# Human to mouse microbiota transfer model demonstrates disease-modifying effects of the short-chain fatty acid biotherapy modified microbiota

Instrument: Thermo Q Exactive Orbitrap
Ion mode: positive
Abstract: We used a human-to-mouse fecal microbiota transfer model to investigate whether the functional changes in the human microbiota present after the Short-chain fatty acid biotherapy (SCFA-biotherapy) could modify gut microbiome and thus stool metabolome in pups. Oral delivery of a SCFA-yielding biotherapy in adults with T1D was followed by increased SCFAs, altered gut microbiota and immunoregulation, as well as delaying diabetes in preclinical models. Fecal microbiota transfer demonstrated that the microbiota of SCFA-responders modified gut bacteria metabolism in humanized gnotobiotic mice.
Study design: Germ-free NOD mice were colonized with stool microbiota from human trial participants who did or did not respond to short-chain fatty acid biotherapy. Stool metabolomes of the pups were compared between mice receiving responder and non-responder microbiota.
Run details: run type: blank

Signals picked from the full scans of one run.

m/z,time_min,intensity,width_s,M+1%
579.866,10.72,1.2e5,16,-
396.219,10.72,1.1e5,10,-
140.107,10.72,1.0e5,47,-
218.103,10.72,9.3e4,48,-
88.076,10.74,2.3e5,11,-
307.213,10.74,1.4e5,24,-
258.110,10.74,1.0e5,35,-
215.176,10.74,9.9e4,9,-
357.283,10.74,9.4e4,16,-
148.040,10.74,9.1e4,9,-
309.157,10.75,9.3e4,16,-
464.840,10.75,8.6e4,9,-
211.181,10.77,1.4e5,44,-
777.799,10.77,1.2e5,7,-
411.156,10.77,1.1e5,33,-
252.159,10.77,1.0e5,48,-
173.129,10.77,9.4e4,10,-
168.158,10.78,1.9e5,57,-
194.145,10.78,1.6e5,27,-
348.258,10.78,1.1e5,16,-
182.103,10.78,8.4e4,29,-
294.207,10.78,8.3e4,8,-
171.102,10.78,8.3e4,17,-
133.065,10.80,3.6e5,43,-
342.266,10.80,1.5e5,24,-
212.013,10.80,1.0e5,10,-
372.250,10.83,1.1e5,17,-
365.207,10.83,9.0e4,14,-
360.183,10.83,8.4e4,22,-
208.134,10.84,2.4e5,75,-
727.821,10.84,1.3e5,14,-
453.410,10.84,1.2e5,4,-
250.190,10.84,8.7e4,11,-
203.956,10.86,1.2e5,17,-
192.157,10.86,1.2e5,7,-
546.796,10.86,1.0e5,20,-
440.830,10.88,1.5e5,14,-
162.071,10.88,1.4e5,40,-
128.964,10.88,1.4e5,16,-
735.807,10.88,1.1e5,7,-
262.145,10.88,9.8e4,12,-
173.081,10.88,9.7e4,9,-
127.087,10.88,8.9e4,13,-
128.942,10.89,1.3e5,5,-
853.793,10.89,1.2e5,14,-
350.268,10.89,1.1e5,9,-
1114.760,10.89,9.4e4,30,-
183.066,10.89,8.7e4,15,-
212.135,10.91,2.8e5,11,-
340.338,10.91,1.8e5,8,-
450.196,10.91,1.1e5,8,-
172.170,10.91,1.0e5,35,-
462.851,10.91,9.0e4,10,-
212.062,10.92,2.7e5,17,-
255.098,10.92,2.7e5,183,-
334.866,10.92,1.4e5,29,-
464.336,10.92,1.2e5,7,-
1010.771,10.92,1.0e5,7,-
264.146,10.92,9.0e4,10,-
636.791,10.92,8.9e4,5,-
359.183,10.92,8.8e4,19,-
194.109,10.92,8.5e4,9,-
147.984,10.94,1.2e5,72,-
185.202,10.94,8.7e4,18,-
197.129,10.94,8.6e4,7,-
205.102,10.95,1.8e5,50,-
643.839,10.95,1.6e5,35,-
862.813,10.95,1.4e5,31,-
499.328,10.95,1.2e5,7,-
362.023,10.95,9.7e4,14,-
698.792,10.95,9.4e4,19,-
365.207,10.95,9.3e4,13,-
238.144,10.95,8.6e4,11,-
235.913,10.97,1.6e5,12,-
212.140,10.97,1.5e5,14,-
789.821,10.97,1.2e5,21,-
180.045,10.97,1.1e5,60,-
111.044,10.97,9.7e4,120,-
717.829,10.97,9.4e4,7,-
132.124,10.97,8.9e4,9,-
100.112,10.98,1.7e5,8,-
579.865,10.98,1.3e5,6,-
811.803,10.98,1.2e5,9,-
134.082,10.98,1.2e5,112,-
224.115,10.98,9.4e4,12,-
223.155,10.98,8.3e4,12,-
212.123,11.00,2.5e5,24,-
138.122,11.00,1.9e5,18,-
530.828,11.00,1.5e5,37,-
244.129,11.00,1.2e5,19,-
245.150,11.00,9.9e4,14,-
206.103,11.00,8.6e4,6,-
212.057,11.01,2.6e5,10,-
842.803,11.01,1.5e5,23,-
132.129,11.01,1.3e5,11,-
128.936,11.01,1.2e5,21,-
235.118,11.01,1.1e5,8,-
132.096,11.01,1.1e5,14,-
157.098,11.01,1.1e5,19,-
187.127,11.01,1.0e5,51,-
144.102,11.01,8.8e4,18,-
210.124,11.01,8.7e4,16,-
199.170,11.01,8.3e4,16,-
223.076,11.03,2.1e5,14,-
141.123,11.03,9.7e4,13,-
395.011,11.03,8.3e4,7,-
171.121,11.06,9.7e4,15,-
144.175,11.08,2.6e5,31,-
447.179,11.08,8.9e4,7,-
590.857,11.09,1.6e5,40,-
132.123,11.09,1.4e5,5,-
614.811,11.09,1.1e5,23,-
198.124,11.09,9.7e4,7,-
238.181,11.09,9.2e4,16,-
212.068,11.11,2.2e5,25,-
340.204,11.11,1.8e5,31,-
236.181,11.11,1.4e5,13,-
212.176,11.11,1.4e5,128,-
284.090,11.11,1.3e5,9,-
546.796,11.12,1.2e5,16,-
348.774,11.12,1.1e5,7,-
206.113,11.12,1.0e5,9,-
831.811,11.12,9.5e4,8,-
170.140,11.12,9.3e4,22,-
140.107,11.12,8.5e4,11,-
127.087,11.12,8.5e4,16,-
453.410,11.14,1.2e5,8,-
136.097,11.14,1.1e5,16,-
129.066,11.14,1.0e5,43,-
212.117,11.15,4.1e5,319,-
212.079,11.15,3.9e5,21,-
340.303,11.15,2.6e5,33,-
179.113,11.15,2.0e5,14,-
128.964,11.15,1.9e5,7,-
132.096,11.15,1.9e5,24,-
128.938,11.15,1.5e5,18,-
284.222,11.15,8.5e4,17,-
212.123,11.17,2.6e5,6,-
285.242,11.17,1.4e5,40,-
182.191,11.17,1.3e5,65,-
777.798,11.17,1.3e5,6,-
297.145,11.17,1.1e5,28,-
114.066,11.17,1.0e5,64,-
398.842,11.17,9.1e4,11,-
685.831,11.18,2.2e5,18,-
235.689,11.18,9.2e4,6,-
226.108,11.20,1.0e5,7,-
350.268,11.20,9.7e4,9,-
592.832,11.21,1.9e5,7,-
309.157,11.21,1.1e5,16,-
173.081,11.21,9.5e4,14,-
208.171,11.21,8.2e4,11,-
240.145,11.23,2.7e5,97,-
497.338,11.23,2.5e5,27,-
141.051,11.23,1.5e5,56,-
128.939,11.23,1.1e5,15,-
240.134,11.23,1.0e5,22,-
182.103,11.23,9.1e4,11,-
212.075,11.24,3.7e5,200,-
156.991,11.24,1.8e5,13,-
118.052,11.24,1.6e5,10,-
105.954,11.24,1.4e5,48,-
990.757,11.24,1.2e5,12,-
198.124,11.24,1.1e5,7,-
262.144,11.24,1.0e5,24,-
173.129,11.24,1.0e5,21,-
115.087,11.24,9.4e4,7,-
138.092,11.24,9.1e4,19,-
148.040,11.24,9.0e4,12,-
111.044,11.24,9.0e4,19,-
288.108,11.26,1.1e5,8,-
295.177,11.26,1.0e5,38,-
147.984,11.28,1.1e5,29,-
235.118,11.28,1.0e5,19,-
174.113,11.28,9.9e4,19,-
203.107,11.28,9.0e4,6,-
118.058,11.29,1.7e5,13,-
413.792,11.29,1.3e5,23,-
155.069,11.31,1.5e5,22,-
158.097,11.31,1.2e5,30,-
227.139,11.31,1.2e5,9,-
811.805,11.31,1.1e5,10,-
853.792,11.31,1.0e5,7,-
166.108,11.32,2.7e5,19,-
165.055,11.32,1.5e5,103,-
244.130,11.32,9.4e4,20,-
210.088,11.32,9.3e4,4,-
211.120,11.34,2.6e5,68,-
100.112,11.34,2.1e5,24,-
159.124,11.34,1.9e5,7,-
235.913,11.34,1.5e5,23,-
185.129,11.34,1.2e5,72,-
183.102,11.34,1.2e5,13,-
679.573,11.34,1.1e5,43,-
360.183,11.34,9.4e4,12,-
117.066,11.34,8.7e4,5,-
128.964,11.35,1.9e5,8,-
268.117,11.35,1.9e5,105,-
109.064,11.35,1.5e5,17,-
1114.757,11.35,1.2e5,7,-
